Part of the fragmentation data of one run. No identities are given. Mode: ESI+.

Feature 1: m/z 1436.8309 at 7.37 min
{86.096|52; 136.075|113; 1431.157|83; 1436.832|999}

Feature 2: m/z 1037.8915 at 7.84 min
{86.096|370; 230.113|999}

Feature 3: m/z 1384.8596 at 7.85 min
{86.096|182; 133.061|21; 230.113|999; 1383.189|608}

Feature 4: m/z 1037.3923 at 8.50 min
{86.096|395; 230.113|999}

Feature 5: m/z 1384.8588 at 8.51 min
{86.096|151; 133.061|28; 230.113|999; 1383.190|644}

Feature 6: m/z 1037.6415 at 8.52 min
{86.096|384; 120.081|101; 230.113|999; 1037.642|753}

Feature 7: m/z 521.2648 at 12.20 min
{86.096|55; 104.107|82; 184.073|999; 479.188|116}

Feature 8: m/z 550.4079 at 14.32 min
{86.096|32; 104.107|109; 236.149|999; 550.408|700}

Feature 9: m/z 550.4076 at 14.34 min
{86.096|47; 104.106|172; 236.149|999; 550.407|657}

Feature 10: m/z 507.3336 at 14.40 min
{104.107|999; 125.000|105; 184.073|350}

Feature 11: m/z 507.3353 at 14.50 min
{86.096|103; 104.106|999; 124.999|102; 184.073|384}

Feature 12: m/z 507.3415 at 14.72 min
{86.096|111; 104.106|999; 124.999|113; 184.073|378}

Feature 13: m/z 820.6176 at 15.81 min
{86.096|75; 146.982|91; 184.073|999; 818.601|120; 820.617|181}

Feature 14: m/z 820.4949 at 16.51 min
{184.073|999; 277.180|213; 341.305|37; 617.477|106; 635.489|25; 818.599|28; 820.495|192}

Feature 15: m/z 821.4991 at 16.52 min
{184.073|999; 277.180|186; 617.478|80}

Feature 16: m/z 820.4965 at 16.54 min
{184.073|999; 277.180|179; 351.217|31; 617.477|73; 818.599|35; 820.494|162}

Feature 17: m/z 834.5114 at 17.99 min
{86.096|30; 184.073|999; 249.184|96; 277.179|542; 341.303|31; 617.476|73; 649.502|60; 802.483|52; 834.510|250}

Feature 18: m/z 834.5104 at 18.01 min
{86.096|34; 111.044|29; 137.060|139; 184.073|999; 231.174|60; 249.185|118; 277.179|596; 617.476|68; 649.501|73; 802.482|65; 834.508|286}

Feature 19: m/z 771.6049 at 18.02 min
{86.096|41; 124.999|38; 184.073|999; 185.076|106; 769.589|106}

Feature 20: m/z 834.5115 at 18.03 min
{86.096|35; 111.044|30; 137.060|161; 184.073|999; 203.179|27; 249.185|157; 277.180|715; 341.305|40; 364.212|38; 617.477|74; 649.503|77; 802.486|70; 834.509|304}

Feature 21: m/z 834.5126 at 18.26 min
{86.096|34; 137.059|60; 184.073|999; 249.186|46; 277.179|274; 649.503|35; 802.488|31; 834.512|115}

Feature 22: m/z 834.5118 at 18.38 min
{86.096|32; 184.073|999; 249.185|29; 277.179|142; 834.511|67}

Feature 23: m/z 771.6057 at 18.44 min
{86.096|43; 124.999|40; 184.073|999; 185.076|108; 769.590|104}

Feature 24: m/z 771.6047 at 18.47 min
{86.096|47; 125.000|41; 184.073|999; 185.076|117; 769.590|108}

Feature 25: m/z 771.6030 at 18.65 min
{86.096|46; 124.999|40; 184.073|999; 185.076|111; 769.588|110}

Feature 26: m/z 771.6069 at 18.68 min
{86.096|41; 124.999|37; 184.073|999; 185.076|104; 769.590|109}

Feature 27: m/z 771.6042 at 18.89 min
{86.096|42; 125.000|40; 184.073|999; 185.077|108; 769.591|109}

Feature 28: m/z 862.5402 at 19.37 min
{86.096|47; 137.059|169; 184.073|858; 277.216|166; 305.210|999; 645.508|156; 677.532|135; 862.543|517}

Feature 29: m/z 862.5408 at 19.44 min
{104.107|39; 184.073|870; 305.210|999; 645.505|125; 677.531|145; 830.513|84; 862.540|516}

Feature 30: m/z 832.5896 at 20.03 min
{104.107|404; 132.101|254; 184.073|999; 220.036|72; 706.485|49; 786.547|62; 832.589|750}

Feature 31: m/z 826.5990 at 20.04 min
{104.106|190; 184.073|999; 244.990|24; 823.635|48; 824.646|93; 826.600|288}

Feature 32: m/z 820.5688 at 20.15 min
{104.106|990; 132.101|330; 184.073|966; 492.332|20; 818.600|100; 820.569|999}

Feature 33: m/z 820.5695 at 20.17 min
{104.107|974; 132.102|325; 184.073|999; 818.601|116; 820.570|974}

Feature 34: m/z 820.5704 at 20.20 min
{104.107|890; 132.101|351; 184.073|999; 305.212|24; 818.602|123; 820.571|877}

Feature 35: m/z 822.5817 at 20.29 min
{104.106|999; 132.101|322; 184.073|828; 820.570|323; 822.584|813}

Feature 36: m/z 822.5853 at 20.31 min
{104.106|996; 132.101|345; 184.073|656; 820.570|235; 822.586|999}

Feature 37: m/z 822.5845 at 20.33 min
{104.106|999; 132.101|314; 184.073|471; 820.571|180; 822.586|945}

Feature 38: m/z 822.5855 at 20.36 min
{104.106|910; 132.101|312; 184.073|357; 494.346|19; 820.570|128; 822.585|999}

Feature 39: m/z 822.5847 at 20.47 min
{104.106|814; 132.101|269; 184.072|251; 494.345|21; 820.570|42; 822.583|999}

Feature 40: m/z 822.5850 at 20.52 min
{104.106|999; 105.109|58; 132.101|374; 184.072|363; 494.347|23; 820.571|20; 822.583|879}

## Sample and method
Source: Orbicella faveolata
Instrument: impact II
Preparation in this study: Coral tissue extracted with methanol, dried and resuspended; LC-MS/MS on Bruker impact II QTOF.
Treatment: amoxicillin and epoxy
Setting: ECA
Time: Fall
Health: healthy (SCTLD absent)
Material: coral tissue extract
Title: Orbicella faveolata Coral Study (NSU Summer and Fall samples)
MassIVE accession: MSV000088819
